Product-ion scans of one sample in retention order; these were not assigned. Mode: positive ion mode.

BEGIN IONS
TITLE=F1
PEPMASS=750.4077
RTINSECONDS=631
158.966 8
216.924 18
226.953 31
270.963 7
365.206 6
653.340 6
678.615 7
693.355 8
709.375 100
710.390 44
711.333 22
711.394 36
712.379 16
750.404 6
END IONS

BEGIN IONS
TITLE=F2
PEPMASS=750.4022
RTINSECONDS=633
158.963 6
200.958 6
216.922 12
226.949 31
270.964 9
342.868 6
693.349 7
709.263 8
709.379 100
710.216 5
710.304 9
710.386 60
711.382 53
712.387 29
END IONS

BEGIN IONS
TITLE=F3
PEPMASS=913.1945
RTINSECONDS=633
158.962 14
167.056 9
200.955 12
223.059 9
225.044 18
226.929 10
226.955 34
285.014 9
299.062 18
355.069 18
356.064 9
357.067 11
373.104 13
913.189 100
END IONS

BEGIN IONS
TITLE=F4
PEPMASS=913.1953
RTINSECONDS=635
158.969 17
225.043 6
226.948 21
299.065 14
354.997 5
355.068 14
356.068 12
359.025 10
368.981 5
371.106 9
373.097 6
430.916 6
848.662 7
913.197 100
END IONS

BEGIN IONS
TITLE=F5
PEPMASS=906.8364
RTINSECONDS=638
158.965 13
226.950 100
294.941 29
299.062 11
360.025 7
362.928 51
371.095 15
429.054 7
430.914 28
498.895 10
836.563 9
836.651 43
837.674 33
838.652 10
END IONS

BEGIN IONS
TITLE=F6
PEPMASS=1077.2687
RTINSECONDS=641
223.061 7
239.086 7
299.067 8
355.028 6
355.068 19
356.072 13
357.069 10
359.029 8
360.032 6
362.925 5
371.101 15
373.089 7
429.088 10
1077.274 100
END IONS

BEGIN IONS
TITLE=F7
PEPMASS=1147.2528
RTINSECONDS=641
467.101 40
541.117 100
542.120 42
543.104 34
543.128 34
544.115 23
581.117 40
582.110 27
615.104 22
615.142 34
1077.260 41
1078.258 44
1079.271 40
1080.275 35
END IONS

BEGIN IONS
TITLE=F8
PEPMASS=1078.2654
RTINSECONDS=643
167.053 5
226.952 24
298.086 6
299.062 7
355.070 23
356.062 8
357.064 5
359.006 5
362.936 5
371.070 5
371.103 9
373.067 6
373.100 6
1078.266 100
END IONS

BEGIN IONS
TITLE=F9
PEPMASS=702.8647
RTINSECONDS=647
158.966 32
226.950 100
227.951 4
294.936 6
362.910 11
END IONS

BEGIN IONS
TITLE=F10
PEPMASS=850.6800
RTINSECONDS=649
146.986 4
158.970 9
226.951 23
239.108 3
353.225 3
403.974 4
473.202 4
579.451 4
582.974 4
645.544 6
850.678 100
END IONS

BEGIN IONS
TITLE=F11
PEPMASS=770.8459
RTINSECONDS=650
158.964 18
226.950 100
294.936 14
362.924 16
430.908 6
631.465 4
END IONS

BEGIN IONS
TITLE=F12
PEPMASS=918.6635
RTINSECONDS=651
158.961 11
226.948 24
294.926 5
362.919 8
850.425 5
850.513 7
850.676 100
851.679 45
852.559 7
852.679 26
853.632 5
854.670 5
915.197 12
916.203 7
END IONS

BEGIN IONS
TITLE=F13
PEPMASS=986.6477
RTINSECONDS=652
135.004 9
158.966 10
226.952 32
243.937 7
362.917 10
430.919 6
447.912 9
510.858 6
850.507 7
850.674 100
851.606 19
851.670 52
852.680 18
853.672 6
END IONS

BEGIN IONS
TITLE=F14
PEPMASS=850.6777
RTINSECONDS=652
158.963 3
185.041 2
200.949 2
226.951 7
270.962 2
292.171 2
294.932 2
306.898 2
308.985 2
510.981 2
712.614 2
782.569 2
848.652 2
850.676 100
END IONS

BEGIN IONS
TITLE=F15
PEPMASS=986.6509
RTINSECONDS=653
135.004 9
158.958 6
216.923 8
226.950 24
348.974 5
349.200 5
723.502 5
782.546 5
850.570 14
850.668 100
851.438 5
851.677 37
852.580 5
852.679 16
END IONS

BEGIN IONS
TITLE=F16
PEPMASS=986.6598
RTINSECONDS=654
216.919 7
226.953 11
233.902 5
270.969 6
294.943 5
397.006 5
660.566 5
782.552 6
850.567 11
850.678 100
851.683 46
852.512 6
852.685 26
853.711 8
END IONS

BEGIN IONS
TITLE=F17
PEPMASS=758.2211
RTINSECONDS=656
167.057 45
184.077 16
225.040 29
226.950 12
239.094 49
281.052 13
299.060 100
300.063 26
355.066 29
359.025 61
361.024 12
415.034 23
429.083 17
503.101 12
END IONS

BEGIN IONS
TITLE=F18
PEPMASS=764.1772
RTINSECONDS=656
158.966 10
167.054 10
216.921 12
225.039 11
226.947 18
239.100 16
240.094 10
299.063 14
300.066 19
301.056 14
302.060 10
360.029 9
362.011 9
764.177 100
END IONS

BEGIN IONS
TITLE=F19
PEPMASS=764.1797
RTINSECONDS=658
167.057 16
169.052 7
226.947 8
239.093 11
240.092 8
299.060 18
300.063 13
301.058 15
302.062 9
357.058 8
360.029 9
361.017 14
417.033 8
764.177 100
END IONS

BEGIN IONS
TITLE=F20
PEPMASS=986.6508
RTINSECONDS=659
158.966 10
218.980 4
226.950 24
270.972 5
294.931 6
315.125 5
355.079 6
357.057 4
447.905 4
850.680 100
851.678 43
852.682 11
984.917 5
985.130 4
END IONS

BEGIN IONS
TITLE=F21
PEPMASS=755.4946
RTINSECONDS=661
167.056 52
225.043 30
239.095 34
281.048 10
285.012 15
299.061 100
300.059 13
341.305 9
344.961 10
355.062 16
359.026 59
415.024 23
429.091 19
619.529 13
END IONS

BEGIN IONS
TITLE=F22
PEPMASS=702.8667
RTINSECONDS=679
158.962 26
226.950 100
227.953 6
294.935 10
362.926 8
END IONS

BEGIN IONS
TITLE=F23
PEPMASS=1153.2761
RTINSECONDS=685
164.925 10
226.951 42
299.040 12
299.073 12
300.046 11
355.038 10
362.922 12
371.099 9
375.062 9
449.093 9
1150.923 10
1151.127 13
1151.282 99
1153.274 100
END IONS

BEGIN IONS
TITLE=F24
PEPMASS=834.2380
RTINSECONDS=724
158.969 12
167.054 14
225.036 8
226.947 100
239.095 21
240.098 10
299.061 35
300.061 13
301.066 9
355.064 55
356.061 16
357.062 14
359.022 9
362.924 33
END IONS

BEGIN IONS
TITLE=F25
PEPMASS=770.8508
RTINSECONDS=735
158.965 17
226.951 100
227.954 5
294.943 6
362.925 18
430.914 9
END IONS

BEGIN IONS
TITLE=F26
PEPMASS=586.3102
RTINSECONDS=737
200.947 9
226.952 16
336.922 6
381.857 4
584.286 4
586.316 100
END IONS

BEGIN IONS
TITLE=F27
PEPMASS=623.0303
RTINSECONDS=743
125.992 9
329.958 9
331.956 16
373.963 8
393.970 19
413.975 21
415.971 18
455.988 26
475.993 31
477.984 40
540.005 100
541.008 15
558.016 36
623.036 72
END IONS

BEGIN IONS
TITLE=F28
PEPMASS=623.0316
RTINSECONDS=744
289.942 10
331.951 14
351.961 12
393.972 26
413.979 11
415.970 15
455.990 18
457.985 9
475.983 15
477.984 37
540.006 100
541.023 12
558.013 31
623.032 77
END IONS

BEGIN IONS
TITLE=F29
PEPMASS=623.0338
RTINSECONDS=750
289.944 9
331.949 14
351.958 8
393.972 25
413.974 15
415.969 15
455.988 23
457.983 10
475.992 22
477.987 40
540.003 100
541.006 13
558.017 42
623.029 83
END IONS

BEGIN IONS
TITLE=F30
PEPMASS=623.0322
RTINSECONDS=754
289.943 9
331.952 14
351.960 8
353.954 8
393.969 21
413.980 14
415.969 14
455.983 19
475.992 28
477.991 41
540.006 100
541.007 10
558.018 36
623.031 96
END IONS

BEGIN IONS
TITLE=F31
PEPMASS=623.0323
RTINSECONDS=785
289.944 8
290.926 6
331.951 12
351.958 8
393.970 26
413.973 15
415.971 15
455.987 22
475.994 20
477.990 44
540.006 100
541.010 15
558.016 34
623.033 90
END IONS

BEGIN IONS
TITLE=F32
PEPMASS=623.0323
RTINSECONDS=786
289.945 7
331.951 12
351.956 9
393.971 26
413.975 17
415.971 20
455.988 20
457.983 7
475.991 27
477.988 44
540.005 100
541.009 12
558.014 30
623.032 95
END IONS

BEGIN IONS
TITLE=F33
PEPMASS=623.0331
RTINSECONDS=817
289.944 8
331.953 13
351.959 9
393.969 26
395.966 6
413.977 14
415.973 14
455.988 22
475.995 21
477.991 40
540.006 100
541.010 12
558.020 32
623.031 94
END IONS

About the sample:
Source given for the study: animalia
MS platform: maXis
Preparation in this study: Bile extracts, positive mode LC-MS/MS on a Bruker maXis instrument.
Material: bile
Method: positive mode LC-MS/MS, maXis
Dataset: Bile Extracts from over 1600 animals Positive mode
